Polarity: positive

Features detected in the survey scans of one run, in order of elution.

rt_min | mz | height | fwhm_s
0.73 | 611.889 | 7.0e1 | 4
0.73 | 441.876 | 6.2e1 | 2
0.73 | 481.857 | 6.2e1 | 4
0.73 | 215.917 | 5.4e1 | 4
0.73 | 132.999 | 5.1e1 | 3
0.73 | 301.901 | 5.1e1 | 3
0.73 | 105.006 | 3.8e1 | 4
0.73 | 327.896 | 3.5e1 | 3
0.73 | 729.840 | 3.0e1 | 2
0.73 | 901.792 | 3.0e1 | 3
0.73 | 647.819 | 2.9e1 | 4
0.73 | 117.950 | 2.7e1 | 4
0.73 | 153.035 | 2.5e1 | 4
0.73 | 110.263 | 2.4e1 | 3
0.73 | 149.954 | 2.2e1 | 5
0.73 | 233.929 | 2.1e1 | 3
0.74 | 141.964 | 5.5e1 | 4
0.74 | 454.896 | 3.5e1 | 4
0.74 | 232.931 | 3.3e1 | 3
0.84 | 348.777 | 6.3e1 | 3
0.85 | 120.066 | 4.7e1 | 5
0.87 | 203.055 | 6.8e1 | 5
0.88 | 563.231 | 7.4e1 | 2
0.89 | 439.145 | 7.2e1 | 2
0.90 | 519.006 | 2.7e1 | 2
0.91 | 111.044 | 6.1e1 | 2
0.92 | 666.181 | 7.1e1 | 3
0.92 | 261.038 | 6.4e1 | 3
0.92 | 1190.438 | 3.7e1 | 3
0.92 | 351.072 | 2.7e1 | 3
0.93 | 136.063 | 7.7e1 | 2
0.93 | 332.135 | 7.1e1 | 3
0.93 | 364.069 | 6.6e1 | 2
0.93 | 265.017 | 6.6e1 | 7
0.93 | 885.256 | 6.2e1 | 3
0.93 | 652.237 | 6.0e1 | 2
0.93 | 441.102 | 4.9e1 | 4
0.93 | 187.110 | 4.5e1 | 4
0.93 | 324.061 | 4.2e1 | 2
0.93 | 204.087 | 3.7e1 | 5
0.93 | 1407.947 | 3.5e1 | 3
0.93 | 1038.847 | 3.3e1 | 2
0.93 | 157.011 | 3.1e1 | 3
0.94 | 432.170 | 7.9e1 | 4
0.94 | 1049.325 | 6.0e1 | 3
0.94 | 491.190 | 5.8e1 | 3
0.94 | 152.058 | 5.6e1 | 3
0.94 | 883.262 | 5.5e1 | 2
0.94 | 264.023 | 5.1e1 | 9
0.94 | 134.049 | 5.0e1 | 3
0.94 | 867.787 | 4.6e1 | 3
0.94 | 462.186 | 4.1e1 | 4
0.94 | 1570.490 | 3.8e1 | 2
0.94 | 631.149 | 3.8e1 | 5
0.94 | 941.801 | 3.4e1 | 2
0.94 | 115.040 | 3.0e1 | 5
0.94 | 360.150 | 2.9e1 | 4
0.95 | 279.046 | 7.4e1 | 2
0.95 | 673.171 | 6.6e1 | 2
0.95 | 576.098 | 6.5e1 | 4
0.95 | 613.158 | 6.1e1 | 4
0.95 | 712.195 | 6.1e1 | 2
0.95 | 120.069 | 2.3e1 | 3
0.96 | 776.116 | 4.8e1 | 7
0.96 | 1581.343 | 3.9e1 | 3
0.96 | 414.046 | 3.0e1 | 4
0.96 | 1201.234 | 6.8e1 | 6
0.96 | 499.116 | 3.6e1 | 3
0.96 | 741.156 | 2.4e1 | 5
0.97 | 519.000 | 3.8e1 | 5
0.97 | 455.008 | 3.6e1 | 5
0.97 | 861.116 | 3.6e1 | 5
0.97 | 777.138 | 2.9e1 | 4
0.97 | 553.056 | 2.8e1 | 6
0.97 | 1405.250 | 1.9e1 | 2
0.98 | 1239.206 | 5.3e1 | 6
0.98 | 965.170 | 3.9e1 | 4
0.98 | 451.042 | 2.8e1 | 3
0.99 | 243.995 | 7.4e1 | 3
0.99 | 143.036 | 2.9e1 | 5
0.99 | 1102.108 | 2.5e1 | 3
0.99 | 980.149 | 2.2e1 | 3
0.99 | 174.892 | 1.8e1 | 10
1.00 | 501.037 | 2.8e1 | 9
1.00 | 518.006 | 2.7e1 | 6
1.00 | 105.110 | 2.1e1 | 7
1.01 | 463.061 | 3.0e1 | 5
1.01 | 565.059 | 2.4e1 | 6
1.01 | 1141.244 | 1.9e1 | 4
1.02 | 499.109 | 2.9e1 | 5
1.02 | 305.996 | 1.7e1 | 4
1.03 | 396.037 | 5.9e1 | 20
1.03 | 836.129 | 2.7e1 | 4
1.03 | 414.050 | 1.8e1 | 3
1.03 | 1231.185 | 1.7e1 | 7
1.04 | 739.160 | 3.4e1 | 6
1.04 | 777.126 | 3.4e1 | 3
1.04 | 106.050 | 1.9e1 | 3
1.05 | 361.934 | 1.8e1 | 4
1.06 | 275.992 | 5.1e1 | 7
